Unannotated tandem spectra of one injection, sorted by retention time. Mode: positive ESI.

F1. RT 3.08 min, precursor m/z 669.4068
strong (>30%): 669.407
medium (5-30%): 212.067 375.191 407.436 436.160 448.774 472.928 473.055 510.791 542.894 543.341 545.961 575.804 606.074 608.825 611.908 619.705 636.612 639.220 641.292 665.449
weak (<5%): 351.098

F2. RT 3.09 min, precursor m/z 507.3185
strong (>30%): 507.318
medium (5-30%): 102.062 134.993 293.215 299.149 332.086 346.238 348.972 375.418 394.053 401.973 407.373 431.904 442.986 448.063 461.036 463.033 464.158 464.972 467.747 468.310 476.934

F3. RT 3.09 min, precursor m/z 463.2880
strong (>30%): 463.289
medium (5-30%): 191.771 213.063 222.885 229.154 232.837 243.987 288.155 300.153 372.942 375.987 384.957 399.077 402.188 406.147 410.124 461.227 461.280
weak (<5%): 318.034

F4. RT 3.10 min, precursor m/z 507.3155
strong (>30%): 507.318
medium (5-30%): 208.923 220.931 272.948 285.168 322.921 331.231 446.132 448.986 455.172 460.988 464.169 482.435 482.986
weak (<5%): 205.910 237.114 292.953 430.971 432.945 459.128 505.107 505.263

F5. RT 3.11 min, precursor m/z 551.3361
strong (>30%): 551.337
medium (5-30%): 248.807 269.186 380.771 385.195 396.122 403.019 423.044 435.864 460.134 473.080 485.282 490.053 493.285
weak (<5%): 360.956 469.854 488.823

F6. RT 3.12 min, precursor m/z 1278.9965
strong (>30%): 138.056 168.065 204.087 274.097 366.136
medium (5-30%): 159.092 186.075 256.086 292.096 331.123 657.230 856.568 1128.946 1155.538 1202.201 1252.237 1261.954 1263.966 1266.809 1274.409 1276.569 1277.333

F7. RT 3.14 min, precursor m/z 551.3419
strong (>30%): 551.337
medium (5-30%): 82.942 187.009 373.167 375.197 404.238 421.026 428.345 470.746 491.410 509.845 509.876 521.050 549.329
weak (<5%): 401.055 549.243

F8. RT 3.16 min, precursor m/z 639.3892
strong (>30%): 639.391
medium (5-30%): 405.086 479.853 480.886 523.773 538.319 576.981 636.389
weak (<5%): 169.071 296.950 310.114 434.970 461.902 522.875 524.670 556.975 570.775 587.935 603.747

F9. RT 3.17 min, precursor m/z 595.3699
strong (>30%): 595.367
medium (5-30%): 371.104 504.928 565.897 576.375
weak (<5%): 171.091 271.102 283.077 298.886 309.102 391.174 429.396 459.113 493.475 494.099 511.926 528.970 549.807 581.248 582.244 592.697 593.352

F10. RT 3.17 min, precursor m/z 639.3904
strong (>30%): 639.394
medium (5-30%): 463.786 562.735
weak (<5%): 175.053 191.119 192.130 240.090 261.947 264.120 284.117 314.921 317.901 348.944 371.364 461.310 523.801 560.521 598.913 604.801 609.183 623.316 636.008

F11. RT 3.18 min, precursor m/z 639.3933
strong (>30%): 639.392
medium (5-30%): 521.854
weak (<5%): 84.046 189.056 212.094 239.115 241.784 312.024 313.356 313.973 334.852 339.781 374.015 404.876 455.777 497.034 506.788 509.000 530.983 597.051 618.849 636.065

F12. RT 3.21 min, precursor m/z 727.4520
strong (>30%): 86.096 102.054 120.081 155.082 171.056 209.095 548.523 559.988 585.589 595.460 601.554 616.061 630.615 644.316 647.189 668.585 679.360 680.021 683.189 708.372 709.201 720.140

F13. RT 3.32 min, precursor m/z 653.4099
strong (>30%): 653.409
medium (5-30%): 115.086 181.111 266.909 271.031 278.119 332.000 352.160 393.236 415.847 467.830 491.287 524.252 531.944 543.887 651.349 651.427
weak (<5%): 238.959 501.917 523.220

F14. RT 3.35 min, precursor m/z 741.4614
strong (>30%): 741.467
medium (5-30%): 107.047 171.113 183.112 187.110 201.121 214.129 323.842 424.855 481.688 516.820 518.825 536.716 550.785 623.046 652.814 662.713 669.072 681.893 721.473 737.948 739.451

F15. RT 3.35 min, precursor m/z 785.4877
strong (>30%): 785.484
medium (5-30%): 134.998 158.961 223.032 243.094 259.098 323.095 331.118 389.970 434.196 467.787 490.198 548.831 559.015 568.945 576.360 619.729 629.251 695.953 705.313 763.719 781.923

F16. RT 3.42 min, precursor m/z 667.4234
strong (>30%): 667.428
medium (5-30%): 168.100 319.049 336.864 367.132 379.268 404.941 416.930 438.115 469.025 476.138 585.812 589.867 596.086 596.846 606.151 608.174 613.423 633.054 633.644 665.332 665.381

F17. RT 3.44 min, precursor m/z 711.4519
strong (>30%): 711.449
medium (5-30%): 125.109 234.117 275.017 275.094 325.773 334.964 382.912 416.939 420.254 470.283 472.193 510.284 515.929 519.743 528.798 554.816 593.963 599.133 626.964 638.934 639.188

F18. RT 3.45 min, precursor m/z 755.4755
strong (>30%): 755.476
medium (5-30%): 80.947 272.089 318.939 402.964 434.974 448.216 478.688 487.125 514.760 530.810 538.948 543.035 558.785 573.304 614.287 685.211 720.206 752.482 753.377 753.475
weak (<5%): 164.999

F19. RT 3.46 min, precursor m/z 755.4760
strong (>30%): 755.483
medium (5-30%): 159.076 209.122 464.177 465.519 482.276 626.327 705.890
weak (<5%): 85.884 136.072 311.353 393.702 398.913 535.843 545.027 595.067 612.841 613.309 655.141 708.305 728.933 753.463

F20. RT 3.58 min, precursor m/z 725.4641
strong (>30%): 725.469
medium (5-30%): 84.042 86.096 129.101 130.110 185.114 208.105 230.076 230.123 243.132 263.136 280.143 282.181 527.334 563.318 569.796 651.090 657.665 666.856 668.294 684.362 701.844

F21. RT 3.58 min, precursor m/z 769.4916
strong (>30%): 769.489
medium (5-30%): 120.079 129.101 186.120 197.130 199.911 221.140 227.146 253.086 298.131 378.116 515.185 539.255 548.915 580.229 587.558 613.970 619.833 685.370 702.802 703.930 733.390

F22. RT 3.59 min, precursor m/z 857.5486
strong (>30%): 857.538
medium (5-30%): 86.095 201.123 726.359 767.425 767.542 809.497 812.835 826.860 828.134 835.539 835.610 840.811 845.181 846.008 850.622 850.651 851.921 853.330 853.587 855.138 855.965

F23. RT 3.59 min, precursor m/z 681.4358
strong (>30%): 681.440
medium (5-30%): 86.094 190.923 201.123 210.087 248.996 270.189 274.183 281.065 301.130 426.834 441.405 455.792 466.732 466.808 537.787 562.051 585.273 585.922 613.235 620.915 643.296

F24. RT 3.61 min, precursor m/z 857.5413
strong (>30%): 857.544
medium (5-30%): 83.022 86.095 120.081 126.060 138.056 168.068 298.102 406.200 429.187 714.826 728.066 787.147 800.501 803.333 817.184 821.465 823.393 826.205 829.900 849.403 854.478

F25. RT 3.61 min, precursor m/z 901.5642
strong (>30%): 901.572
medium (5-30%): 86.096 120.079 126.054 138.052 167.031 168.065 187.114 201.124 240.131 274.081 280.170 366.139 398.204 474.254 623.902 763.368 816.093 837.247 847.034 885.391 888.847

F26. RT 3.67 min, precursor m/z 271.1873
strong (>30%): 271.186
medium (5-30%): 141.985 193.938 195.143 214.955 254.248 256.260

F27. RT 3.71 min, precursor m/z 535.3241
strong (>30%): 535.326
medium (5-30%): 165.032 172.946 177.951 179.942 197.008 213.962 216.928 255.214 257.219 293.807 300.934 362.344 382.786 445.156 446.157 457.137 463.817 466.943 484.748 486.057 533.340

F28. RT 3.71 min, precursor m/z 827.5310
strong (>30%): 827.534
medium (5-30%): 159.092 207.108 233.130 242.085 324.119 383.208 405.211 428.154 563.342 646.903 697.076 735.718 778.686 786.458 799.672 817.998 818.613 820.254 823.401 824.580 825.513

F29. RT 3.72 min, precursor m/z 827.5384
strong (>30%): 827.532
medium (5-30%): 159.093 180.941 186.074 213.087 242.084 272.099 292.926 349.200 357.237 373.766 384.852 463.250 540.584 624.924 646.943 700.349 702.698 762.915 779.970 816.654 820.833

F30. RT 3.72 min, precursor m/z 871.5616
strong (>30%): 871.551
medium (5-30%): 86.095 87.055 149.094 169.071 216.107 231.097 269.068 293.116 398.204 440.765 515.307 545.291 554.253 636.080 804.682 835.311 836.758 854.235 857.402 860.483 869.824

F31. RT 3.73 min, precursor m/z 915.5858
strong (>30%): 915.586
medium (5-30%): 90.974 120.077 228.130 231.095 292.102 302.134 329.694 603.330 607.011 702.703 756.396 784.348 796.195 805.275 838.177 840.302 843.578 861.871 896.196 899.856 912.613

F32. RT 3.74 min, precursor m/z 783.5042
strong (>30%): 783.510
medium (5-30%): 86.096 110.069 129.102 169.070 239.148 430.408 448.808 530.317 541.288 550.126 576.398 653.896 660.143 666.856 676.393 677.947 688.020 719.643 758.930 766.628 775.125

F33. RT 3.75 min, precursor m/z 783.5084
strong (>30%): 783.501
medium (5-30%): 86.096 159.081 169.010 172.006 173.130 248.136 261.092 299.135 345.164 379.751 383.048 426.751 435.228 435.738 473.201 538.693 549.305 704.646 715.322 726.990 738.190

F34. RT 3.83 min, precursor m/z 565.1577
strong (>30%): 80.948 89.058 187.113 191.103 194.120 229.163 291.047 375.119 427.030 439.035 443.153 463.233 492.517 499.255 517.154 519.138 520.147 521.147 521.212 533.358 563.312 563.385

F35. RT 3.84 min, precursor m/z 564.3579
strong (>30%): 87.043 133.082 147.110 175.096 178.086 187.115 205.146 220.158 229.121 275.788 337.976 342.033 361.130 387.184 405.800 409.797 410.978 412.156 434.939 455.137 516.137 537.822

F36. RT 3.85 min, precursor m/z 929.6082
strong (>30%): 896.009 929.602
medium (5-30%): 84.074 89.061 121.081 144.068 204.089 204.141 355.212 396.226 432.228 556.291 622.030 663.165 684.286 734.890 811.425 857.041 884.867 899.726 919.377 926.743

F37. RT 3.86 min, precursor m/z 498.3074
strong (>30%): 498.308
medium (5-30%): 103.081 116.083 125.116 142.990 147.098 163.006 173.120 175.892 177.110 178.000 184.073 189.112 217.034 238.147 262.054 289.022 319.256 416.813 422.964 434.275 448.005

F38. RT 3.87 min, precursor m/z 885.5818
strong (>30%): 885.572
medium (5-30%): 88.037 120.081 159.093 169.096 191.084 222.005 342.696 426.126 427.739 489.083 584.257 716.015 732.547 741.825 759.889 815.135 819.802 838.740 860.495 863.081 881.075

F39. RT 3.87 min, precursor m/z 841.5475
strong (>30%): 841.544
medium (5-30%): 86.099 129.103 143.052 162.905 204.088 408.960 479.100 516.286 568.759 589.763 599.352 659.352 661.293 669.354 696.396 698.871 738.196 743.916 756.551 774.567 839.279

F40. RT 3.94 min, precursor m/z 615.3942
strong (>30%): 90.062 255.154 263.889 299.132 313.166 350.988 351.016 373.123 412.127 417.264 430.341 473.891 495.111 527.218 543.158 546.190 549.780 557.170 568.754 599.256 604.002 613.351

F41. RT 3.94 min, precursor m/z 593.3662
strong (>30%): 593.369
medium (5-30%): 89.059 103.073 131.991 141.096 235.150 236.933 249.176 260.154 279.086 302.904 340.970 387.251 400.243 415.193 421.334 437.278 445.116 464.344 499.804 501.762 517.683

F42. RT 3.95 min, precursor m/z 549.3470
strong (>30%): 549.342
medium (5-30%): 89.061 117.089 167.122 177.110 190.841 195.120 219.161 254.955 259.041 349.322 387.693 399.339 452.191 462.793 464.505 486.497 513.244 514.967 546.831 547.224 547.330

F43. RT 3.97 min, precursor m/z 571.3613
strong (>30%): 571.355
medium (5-30%): 103.075 173.115 213.106 267.170 327.765 353.235 354.963 359.294 468.999 471.672 493.013 531.277 551.320 568.905 569.184 569.854
weak (<5%): 161.115 201.958 239.139 394.306 456.862

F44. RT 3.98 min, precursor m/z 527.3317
strong (>30%): 527.330
medium (5-30%): 80.946 87.042 87.061 89.063 118.052 133.086 183.134 191.127 198.137 205.143 279.177 349.165 377.108 393.944 435.038 439.769 442.949 478.301 484.798 491.854 525.286

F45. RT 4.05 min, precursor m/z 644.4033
strong (>30%): 644.400
medium (5-30%): 103.076 115.111 133.086 165.085 189.148 284.796 332.831 387.121 397.774 437.940 450.276 464.818 495.682 545.349 558.882 560.234 571.761 582.801 599.234 640.734 642.435

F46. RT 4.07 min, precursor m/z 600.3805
strong (>30%): 600.376
medium (5-30%): 147.084 147.102 162.900 194.120 267.186 270.971 283.178 302.866 337.240 384.315 409.283 423.760 475.806 487.849 505.768 511.943 516.663 544.718 549.025 560.912 597.264

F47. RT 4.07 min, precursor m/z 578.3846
strong (>30%): 99.986 133.087
medium (5-30%): 83.022 147.099 187.114 198.135 216.144 264.871 290.839 309.133 365.022 401.074 435.144 449.231 455.699 463.729 487.155 497.821 508.098 534.848 536.842 554.830

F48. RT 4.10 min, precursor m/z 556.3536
strong (>30%): 556.355
medium (5-30%): 90.064 103.075 133.082 176.975 216.994 289.171 316.097 332.258 339.160 357.219 385.968 387.047 400.213 407.771 432.921 467.377 474.002 480.709 488.312 553.849
weak (<5%): 205.142

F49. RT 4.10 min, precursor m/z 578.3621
strong (>30%): 578.362
medium (5-30%): 87.078 89.052 132.990 147.100 206.145 219.159 228.908 230.860 236.156 259.166 327.052 332.308 339.179 388.941 402.995 429.035 447.968 454.790 556.883 571.708 575.350

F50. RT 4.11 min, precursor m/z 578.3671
strong (>30%): 575.390 578.368
medium (5-30%): 87.045 155.027 178.107 225.092 235.153 311.219 370.793 383.064 402.792 461.263 553.125 557.791 576.347

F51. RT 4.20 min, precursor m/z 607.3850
strong (>30%): 607.382
medium (5-30%): 103.073 115.113 145.128 147.101 183.165 191.125 295.212 315.146 320.747 439.283 473.108 475.731 496.986 534.159 563.747 573.626 604.865 605.377
weak (<5%): 146.088 206.140 601.671

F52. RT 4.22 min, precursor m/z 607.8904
strong (>30%): 83.019 103.074 145.121 194.104 201.112 291.081 373.326 374.102 410.887 449.198 463.026 488.237 493.279 500.943 507.702 515.671 533.879 560.194 583.174 605.249 606.380 607.892

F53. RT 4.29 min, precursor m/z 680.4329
strong (>30%): 680.428
medium (5-30%): 97.030 133.086 161.079 176.991 203.133 250.024 282.143 297.096 337.218 352.285 395.219 580.972 581.583 582.820 590.658 599.074 618.392 636.682 657.554 676.876 678.042

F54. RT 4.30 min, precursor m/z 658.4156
strong (>30%): 81.067 89.061 90.063 159.139 171.101 176.970 190.906 245.151 253.895 279.007 442.656 464.285 491.042 555.736 594.042 599.333 607.390 612.118 616.948 623.390 640.288 656.439

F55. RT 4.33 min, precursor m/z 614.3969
strong (>30%): 116.089 147.100 194.121 225.770 334.892 462.188 581.246 614.394
medium (5-30%): 89.062 162.909 162.963 164.109 238.148 264.075 423.206 449.276 450.196 452.235 513.673 527.247 597.251 599.232

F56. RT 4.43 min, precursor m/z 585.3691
strong (>30%): 583.248 585.371
medium (5-30%): 133.084 159.142 175.103 175.993 214.993 228.088 250.832 269.127 297.122 319.236 334.144 365.129 417.240 427.130 441.259 489.269 512.278 541.405 582.860 583.413

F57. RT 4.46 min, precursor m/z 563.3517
strong (>30%): 563.350
medium (5-30%): 99.114 131.108 174.904 227.157 230.944 233.259 283.193 287.888 308.898 316.737 365.136 491.069 496.681 500.124 505.297 514.697 524.800 539.977 543.030 560.349 561.224

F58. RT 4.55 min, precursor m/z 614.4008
strong (>30%): 614.395
medium (5-30%): 190.151 259.170 317.713 362.732 378.779 410.816 425.227 452.882 476.310 488.244 506.332 509.261 521.105 527.196 544.625 556.079 569.808 600.252 611.230 611.918 612.364

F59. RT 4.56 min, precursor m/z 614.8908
strong (>30%): 81.032 155.009 159.138 172.109 261.063 263.126 266.137 271.805 287.123 333.181 450.686 469.304 496.957 502.478 531.124 552.119 582.181 597.247 599.254 601.224 612.410 614.895

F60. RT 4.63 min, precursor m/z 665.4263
strong (>30%): 665.430
medium (5-30%): 80.952 87.046 87.081 89.059 133.085 143.108 209.792 211.141 338.858 414.289 426.724 460.686 521.141 536.659 546.517 585.939 596.974 600.964 622.027 622.968 644.761

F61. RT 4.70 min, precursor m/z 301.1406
strong (>30%): 301.144
medium (5-30%): 81.069 82.075 83.087 85.053 97.098 109.101 139.112 143.108 153.124 184.886 223.098 228.875 235.937 237.905 240.107 258.895 265.253 283.270
weak (<5%): 163.147 217.883 299.199

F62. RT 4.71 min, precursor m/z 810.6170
strong (>30%): 184.073
medium (5-30%): 185.076 417.233 428.146 460.009 525.384 543.103 586.809 749.163
weak (<5%): 166.826 183.827 232.882 239.113 351.176 416.835 489.909 506.356 539.790 619.330 622.022 721.968 753.644

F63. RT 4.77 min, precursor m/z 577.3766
strong (>30%): 577.377
medium (5-30%): 158.985 159.888 162.904 175.129 255.997 389.261 390.050 416.042 445.797 449.348 458.066 506.694 508.127 516.981 522.279 529.790 534.778 547.687 571.810 574.886 575.383

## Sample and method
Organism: Homo sapiens
Mass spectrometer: maXis
Title: DrugMetabolism
Tags: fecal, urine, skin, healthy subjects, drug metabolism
